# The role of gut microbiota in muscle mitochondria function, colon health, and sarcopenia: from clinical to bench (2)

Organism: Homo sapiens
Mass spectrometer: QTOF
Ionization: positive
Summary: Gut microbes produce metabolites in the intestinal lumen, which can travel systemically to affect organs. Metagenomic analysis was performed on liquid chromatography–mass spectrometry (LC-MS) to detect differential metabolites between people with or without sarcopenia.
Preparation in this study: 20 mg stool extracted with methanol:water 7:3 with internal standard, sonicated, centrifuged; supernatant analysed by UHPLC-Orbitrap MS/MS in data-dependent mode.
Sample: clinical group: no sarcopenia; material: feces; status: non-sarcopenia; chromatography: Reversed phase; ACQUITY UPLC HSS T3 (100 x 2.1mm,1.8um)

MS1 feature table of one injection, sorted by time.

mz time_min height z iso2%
101.1 1.28 9.3e2 - -
274.1 1.28 9.3e2 - -
269.1 1.28 8.1e2 - -
173.1 1.28 7.8e2 - -
201.1 1.28 6.1e2 - -
251.1 1.28 5.3e2 - -
141.0 1.28 4.9e2 - -
259.1 1.28 4.5e2 - -
217.2 1.28 3.6e2 - -
155.0 1.28 2.8e2 - -
186.0 1.28 1.5e3 - -
427.2 1.28 8.1e2 - -
267.1 1.28 6.2e2 - -
386.2 1.28 5.4e2 - -
82.0 1.28 4.2e2 - -
85.0 1.28 3.3e2 - -
179.0 1.28 3.2e2 - -
119.0 1.28 3.1e2 - -
559.1 1.29 8.3e2 - -
200.1 1.29 5.6e2 - -
292.1 1.29 5.2e2 - -
192.0 1.29 4.9e2 - -
108.1 1.29 3.4e2 - -
310.2 1.30 6.1e2 - -
377.2 1.30 4.3e2 - -
367.1 1.30 3.5e2 - -
51.5 1.30 3.3e2 - -
294.2 1.30 3.2e2 - -
74.1 1.31 9.1e2 - -
306.1 1.31 3.5e2 - -
253.1 1.32 5.2e2 - -
145.2 1.33 3.0e2 - -
198.1 1.33 7.6e2 - -
178.0 1.33 4.2e2 - -
112.0 1.33 3.0e2 - -
329.1 1.33 2.7e2 - -
212.1 1.34 6.3e2 - -
195.1 1.34 5.9e2 - -
208.1 1.34 4.4e2 - -
220.1 1.34 3.9e2 - -
